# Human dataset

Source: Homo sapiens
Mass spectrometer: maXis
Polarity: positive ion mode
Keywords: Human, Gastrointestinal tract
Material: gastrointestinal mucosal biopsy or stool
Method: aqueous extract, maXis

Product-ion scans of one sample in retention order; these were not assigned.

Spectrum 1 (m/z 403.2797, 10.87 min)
strong (>30%): 403.2788
medium (5-30%): 337.2001 401.2595
weak (<5%): 70.9667 105.0739 107.0886 113.0598 120.0832 121.9595 135.0414 136.0689 145.0978 151.0738 159.1147 169.0991 175.1071 177.1252 181.1151 191.1083 199.1441 205.1264 220.1422 228.9845 238.1882 241.8294 255.2124 319.1930 320.1996 340.0300 341.2496 343.2566 344.2607 345.2352 345.2790 355.2114 386.8552

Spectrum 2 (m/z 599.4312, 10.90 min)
strong (>30%): 319.1925 337.2035
medium (5-30%): 317.1747 320.1959 338.2053 355.2134
weak (<5%): 299.2581

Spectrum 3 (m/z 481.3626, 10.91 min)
strong (>30%): 481.3638
medium (5-30%): 451.3535 452.3576 479.3500
weak (<5%): 121.1063 133.0984 137.1229 155.0104 165.0865 175.1085 175.1367 182.1083 183.1047 203.0683 214.1601 230.1912 232.9927 233.0322 254.1458 259.1579 267.1155 294.1870 297.1779 307.8459 313.2689 317.2570 321.2717 336.2795 347.3284 356.8246 366.2507 385.3426 393.2194 423.3525 453.3672 466.3721

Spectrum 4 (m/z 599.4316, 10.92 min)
strong (>30%): 319.1935 337.2029
medium (5-30%): 320.1960 338.2070 339.2116 355.2124
weak (<5%): 317.1775 321.2034

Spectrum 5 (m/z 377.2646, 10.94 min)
strong (>30%): 113.0608 170.9953 335.1693 377.2643
medium (5-30%): 88.9476 105.0706 109.1042 121.0662 125.0202 133.0997 137.1333 139.9620 159.1154 160.1133 165.0233 167.0042 167.0349 173.1372 179.0086 185.0107 188.0250 189.0076 196.1154 225.0411 251.1399 295.2598 310.7159 321.1963 331.1355 334.1473 336.1713 339.2641 347.2283 348.1709 362.3003 375.2775

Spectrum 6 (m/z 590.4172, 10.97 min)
strong (>30%): 161.1295 210.1250 219.1304 359.2275 377.2371 400.2686 400.7797 401.2358 533.2490
medium (5-30%): 91.0585 95.0845 116.0635 158.9922 189.1213 189.1658 198.1362 201.1750 212.1259 219.0177 261.1417 292.2242 319.1955 321.2771 335.2218 337.2055 339.2108 344.1756 355.2092 360.2247 378.2375 387.3183 401.2744 401.3315 447.2235 555.4311 564.2315

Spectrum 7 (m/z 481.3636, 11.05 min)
strong (>30%): 481.3627
medium (5-30%): 155.0074 277.1704 359.2249 451.3567 454.3717 479.3456
weak (<5%): 98.1025 110.1315 119.0803 132.0987 144.0960 152.0777 155.0272 165.0870 182.9872 187.0718 189.1194 192.1144 195.0689 251.1393 270.7154 313.2422 315.2332 319.2608 321.2712 337.2113 339.2184 395.2968 415.2369 427.3525 433.3679 452.3546 463.3478 465.3767 479.1458

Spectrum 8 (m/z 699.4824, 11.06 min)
strong (>30%): 321.2390 403.2802
medium (5-30%): 319.1938 337.2032 338.2039 359.2256 377.2310 401.2350 404.2841 405.2874 419.2431
weak (<5%): 322.2420 360.2265 402.2652

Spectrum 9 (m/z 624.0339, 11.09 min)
strong (>30%): 622.0287
medium (5-30%): 540.0048
weak (<5%): 477.9881 558.0139

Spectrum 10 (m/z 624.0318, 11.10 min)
strong (>30%): 622.0284
medium (5-30%): 477.9872 540.0052
weak (<5%): 558.0171

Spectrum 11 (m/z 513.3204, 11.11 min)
strong (>30%): 197.0806
medium (5-30%): 95.0884 106.0719 119.0898 121.1047 123.1159 135.1171 161.1292 163.1497 173.0231 177.1619 181.0819 187.0724 192.0717 193.1181 198.0832 217.0844 220.1046 231.1011 234.1244 235.2081 251.1281 261.1966 263.1292 275.1443 300.1610 317.1801 319.1875 320.1947 337.2041 339.2858 366.0531 497.2714 497.3957 511.3369 511.3874

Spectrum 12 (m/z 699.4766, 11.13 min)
strong (>30%): 403.2801
medium (5-30%): 111.0272 217.1882 233.1498 317.2182 319.1928 321.2400 322.2422 337.2008 338.2816 345.2287 359.2198 363.2188 377.2364 378.2420 401.2636 402.2694 404.2835 417.2916 419.2446 422.3030 438.2798 449.3252 562.4101 697.4405 699.4728
weak (<5%): 112.0424 163.0352 317.1752 338.2100 360.2311 367.3108 371.2411 412.3586 420.2660 550.6121

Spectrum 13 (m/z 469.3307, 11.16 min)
strong (>30%): 187.0359 188.0691
medium (5-30%): 130.0673 144.0783 146.0593 159.0899 163.1536 188.0393 189.0715 199.1567 201.1642 205.0450 205.0940 213.0872 319.2564 403.2784 469.3291
weak (<5%): 107.0868 118.0640 132.0828 155.0050 324.2856 467.3150

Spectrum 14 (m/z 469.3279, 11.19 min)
strong (>30%): 187.0362 469.3244
medium (5-30%): 146.0604 159.0917 188.0390 188.0709 205.0489
weak (<5%): 155.0131 181.0487 205.0943 403.2830 467.3120

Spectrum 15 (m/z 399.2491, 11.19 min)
strong (>30%): 399.2459
medium (5-30%): 105.0670 107.0858 109.1033 117.9589 119.0837 123.1186 124.9783 129.9777 139.0781 144.9908 149.1304 154.9882 160.9919 162.9883 169.0305 172.9897 175.0043 175.0743 176.9832 185.0105 186.9823 189.1616 191.1060 197.1172 200.9987 201.0250 242.0560 272.1307 273.1439 318.1641 319.1941 322.2802 337.2010 338.2067 381.3860

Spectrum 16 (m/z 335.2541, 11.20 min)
strong (>30%): 170.9960 295.1917 313.2083 314.2110 331.2107 335.2518
medium (5-30%): 107.0845 109.1059 141.0590 148.0963 154.9659 156.9810 157.0155 163.0072 163.9870 164.9968 165.1000 166.0835 166.1014 177.0231 182.9961 184.1170 184.9928 185.0100 189.0038 197.0083 198.9963 199.0262 204.1276 213.0208 225.0371 254.1682 257.2466 270.1623 296.1945 319.1867

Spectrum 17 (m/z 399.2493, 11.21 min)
strong (>30%): 190.9988 399.2476
medium (5-30%): 103.0156 113.0594 119.9549 124.9984 132.9923 137.0158 137.0594 141.9563 149.1274 170.9936 173.0137 173.0937 175.0052 175.1447 183.0454 186.9802 189.0040 209.1944 229.1568 233.1521 254.1935 257.0828 257.2220 272.1259 303.2687 311.1195 316.1721 321.2815 331.9579 333.2428 339.2120 348.9833 395.9632 397.2977

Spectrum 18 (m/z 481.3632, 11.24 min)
strong (>30%): 481.3623
medium (5-30%): 165.0941 277.1716 435.2332 463.3521 479.3484
weak (<5%): 146.0424 148.9258 189.0973 195.1273 200.1438 210.1318 219.1400 223.1293 227.0978 230.1763 257.1990 270.0808 284.0994 301.1540 319.2595 321.2667 327.2229 328.2120 339.0628 364.3452 381.2090 399.2809 399.3187 441.2086 441.3776 447.2152 451.3350 451.3640 465.3181 478.2990

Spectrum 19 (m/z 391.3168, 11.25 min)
strong (>30%): 391.3140
medium (5-30%): 119.0108 131.0054 136.0600 136.9925 147.1160 149.0249 173.1330 175.1289 178.0858 180.1299 182.9684 201.1756 216.1014 222.1346 232.1673 233.1053 239.1451 251.1503 252.1638 253.0811 257.0414 261.0678 265.1774 271.0987 271.2396 284.1061 301.2852 312.1711 317.2020 326.7031 339.1285 340.2401 347.2545 361.2142 389.2281

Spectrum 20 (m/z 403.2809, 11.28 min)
strong (>30%): 137.0599
medium (5-30%): 109.0660 138.0625 151.0742 163.0757 177.0905 191.1057 403.2785

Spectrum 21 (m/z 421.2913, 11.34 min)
strong (>30%): 165.0918 295.1895 313.2056 331.2142 421.2925
medium (5-30%): 91.0528 98.9816 111.0797 119.0837 123.1187 135.1192 137.0575 157.0135 169.0280 177.0947 185.1283 187.0070 191.1171 209.1513 215.1808 259.1997 263.1461 267.1353 269.9564 275.0683 276.1950 283.2313 319.1971 337.2025 341.2358 350.2390 357.2385 361.2721 366.1177 383.2401 401.3349

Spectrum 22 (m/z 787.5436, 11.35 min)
strong (>30%): 404.2809 787.5402
medium (5-30%): 134.0971 161.1292 184.0707 187.1077 231.1223 280.2616 333.1940 334.1682 384.6752 389.3159 395.2543 401.2637 403.2278 403.2825 405.2909 406.3095 407.3118 436.4393 447.2471 481.3659 482.3533 485.3479 486.3460 487.3871 508.3159 524.4858 524.5023 570.3199 599.1641 603.5369 724.6636 767.4750 785.5034 785.5502

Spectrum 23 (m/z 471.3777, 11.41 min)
strong (>30%): 471.3774
medium (5-30%): 119.0877 187.0357 339.2183 469.3243 469.3577 469.3710
weak (<5%): 107.0868 140.0821 147.1162 155.0139 177.1596 179.1097 184.9848 187.9525 188.0370 188.0732 189.1220 190.0548 195.0950 196.1266 203.1705 205.0527 214.0145 216.1744 217.0883 221.0768 240.0815 245.1467 255.1463 274.2568 358.2358 403.2758 413.2237 426.3368 468.3186

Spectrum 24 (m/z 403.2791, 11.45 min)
strong (>30%): 137.0586 403.2805
medium (5-30%): 109.0629 120.0834 121.0661 121.1008 138.0604 151.0760 163.0758 163.1516 177.0893 178.0926 191.1050 321.2100 322.2154 339.2212
weak (<5%): 133.0997 149.0968 164.0803 357.2312 401.2664

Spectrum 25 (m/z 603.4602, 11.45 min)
strong (>30%): 321.2072 339.2173
medium (5-30%): 165.0908 203.1422 221.1524 322.2108 340.2217 357.2290
weak (<5%): 195.1177 222.1521 323.2159 337.1999 583.4086

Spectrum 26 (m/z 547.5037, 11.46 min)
strong (>30%): 120.0788 135.1159 137.0972 137.1346 144.0908 149.1290 159.1147 163.1487 165.0863 195.1351 195.1740 204.1697 207.0966 222.2021 247.2417 265.1442 329.0947 329.2827 338.7283 357.2750 413.4168 417.4023 420.3377 436.2716 448.2456 476.2161 478.2344 503.2353 521.2486 522.2445 523.2606 528.4730 529.4915 530.4897 531.5015 545.4011

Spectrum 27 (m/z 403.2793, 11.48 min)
strong (>30%): 137.0592 177.0901 403.2795
medium (5-30%): 109.0671 111.1150 121.0648 121.0842 138.0631 151.0742 163.0756 163.1187 165.0881 178.0923 191.1048 192.1086 319.1936 321.2080 339.2195 340.2202 401.2642
weak (<5%): 93.0733 103.0557 117.9836 163.1492 164.0814 173.1273 174.1370 179.1386 185.1279 187.0419 189.1244 224.2122 230.1545 274.2628 301.2568 339.2745

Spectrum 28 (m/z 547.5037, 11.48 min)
strong (>30%): 121.1009 123.1194 132.1030 133.1045 134.1075 135.1127 149.1318 165.0882 207.1437 234.0108 250.0502 260.1676 266.0817 281.1044 289.0918 323.1471 324.1102 348.3596 357.2902 361.3040 367.1380 394.2731 404.7187 456.5211 464.2459 491.2834 494.0193 521.2568 523.2800 528.4130 529.5000 544.3949 545.3541 545.3638 545.4009 545.4131

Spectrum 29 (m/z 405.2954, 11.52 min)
strong (>30%): 405.2937
medium (5-30%): 120.0787 125.0208 321.2079 339.2169 403.2810
weak (<5%): 78.9644 105.0711 109.0967 137.0579 138.0634 145.0936 151.0704 152.0815 155.0097 161.1245 163.1594 175.1153 186.1446 215.1774 242.1980 251.1655 251.2381 259.2055 273.2190 283.2373 291.2023 304.2384 309.3032 321.0267 322.2097 322.3570 340.2202 357.2279 359.1322 396.2713

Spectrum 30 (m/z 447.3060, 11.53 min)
strong (>30%): 447.3044
medium (5-30%): 151.0734 165.0909 177.0887 191.1056 387.2857 445.3173
weak (<5%): 95.0804 137.0574 148.1202 149.0957 150.0967 153.0853 161.0958 165.0526 166.0944 170.0252 175.1213 179.1014 185.1319 189.0904 195.1019 201.1364 203.1056 205.1180 205.1550 206.1175 219.1371 232.1323 276.1877 286.1823 299.2395 388.2886 400.3362 428.3503 429.3482

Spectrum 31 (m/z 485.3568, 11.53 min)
strong (>30%): 483.3430 485.3554
medium (5-30%): 227.1039 228.1064 263.1614 321.2096 339.2174 482.3619
weak (<5%): 94.9543 119.0930 135.1168 136.1201 142.0940 154.0916 163.1441 187.0746 187.1573 199.1523 202.0483 203.0652 211.1154 220.1098 235.1664 237.1696 273.1730 275.1370 313.2707 322.2061 325.2040 340.1365 340.2232 342.2149 357.2274 395.6931 406.1614 483.2365

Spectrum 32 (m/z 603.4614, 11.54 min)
strong (>30%): 321.2082 339.2183
medium (5-30%): 319.1882 322.2101 337.2010 340.2203 357.2282
weak (<5%): 221.1525

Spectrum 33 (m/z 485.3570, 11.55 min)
strong (>30%): 485.3566
medium (5-30%): 227.1002 321.2091 339.2239 483.3468
weak (<5%): 113.1340 121.1023 130.0616 142.0771 144.1030 158.1249 160.0779 175.1366 177.1678 186.0880 193.0061 203.0427 207.0838 209.1230 228.1033 239.2186 253.1397 263.0585 263.1576 265.2451 305.0758 313.2627 317.9524 321.2893 323.2148 346.2979 357.2324 388.3290 425.3734 443.2923 482.3637

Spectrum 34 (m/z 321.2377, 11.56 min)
strong (>30%): 95.0854 97.9723 109.1022 111.0816 123.0854 135.1174 137.0565 138.0631 148.0965 149.1335 153.1256 157.1030 163.1464 165.0564 165.0963 167.1402 177.1663 192.1803 205.1959 221.1181 229.9888 245.2306 247.2376 252.1223 265.2477 269.1489 273.1285 288.1590 319.1954
medium (5-30%): 93.0720 110.1084 123.1210 133.1037 137.9588 141.0210 304.2074

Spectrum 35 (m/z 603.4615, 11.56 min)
strong (>30%): 321.2082 339.2183
medium (5-30%): 221.1532 319.1951 322.2149 337.2039 338.2075 340.2249 357.2306 358.2284 601.4102
weak (<5%): 157.1033 166.0952 341.2230 567.4227

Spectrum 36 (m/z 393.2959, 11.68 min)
strong (>30%): 393.2945
medium (5-30%): 97.0998 119.0872 132.0988 135.1143 147.1140 148.9671 160.0732 165.0438 170.9976 173.0100 173.1330 183.1489 184.9849 187.0152 192.1393 202.0403 215.1779 227.0620 239.9614 253.1381 259.1453 278.8008 305.2492 306.2500 310.2567 317.2648 319.1884 322.1435 322.2271 337.3573 339.2238 365.2251 377.2366 386.3829 391.3167

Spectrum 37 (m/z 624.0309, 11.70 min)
strong (>30%): 622.0281
medium (5-30%): 477.9887 540.0046
weak (<5%): 558.0140

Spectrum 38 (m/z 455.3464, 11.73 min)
strong (>30%): 455.3434
medium (5-30%): 95.0855 113.1468 116.9571 121.0996 123.1182 139.0746 145.1044 147.1161 149.1288 157.1057 159.1179 161.1297 163.1464 172.0498 174.1477 175.1471 177.1649 178.1575 187.1464 189.1612 191.1800 201.1627 203.1110 203.1795 231.1732 247.1692 249.1814 287.2276 303.2276 305.2816 327.2680 365.2689 409.3491 424.3257 439.3518

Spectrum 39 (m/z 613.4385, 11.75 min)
strong (>30%): 611.4271 613.4423
medium (5-30%): 95.0884 101.0795 116.0764 121.0954 133.0198 135.1076 139.0500 152.1072 159.0474 166.0732 170.0671 171.1433 189.0126 197.9887 204.0054 247.1241 250.1609 255.1591 299.2506 314.2481 319.2208 321.2359 335.2213 337.2338 349.2116 391.2291 445.2617 448.7948 472.3826 520.2578 595.4043 595.4376 610.7502 611.0388

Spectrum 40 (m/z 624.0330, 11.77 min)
strong (>30%): 622.0287
medium (5-30%): 540.0037
weak (<5%): 477.9884 558.0140
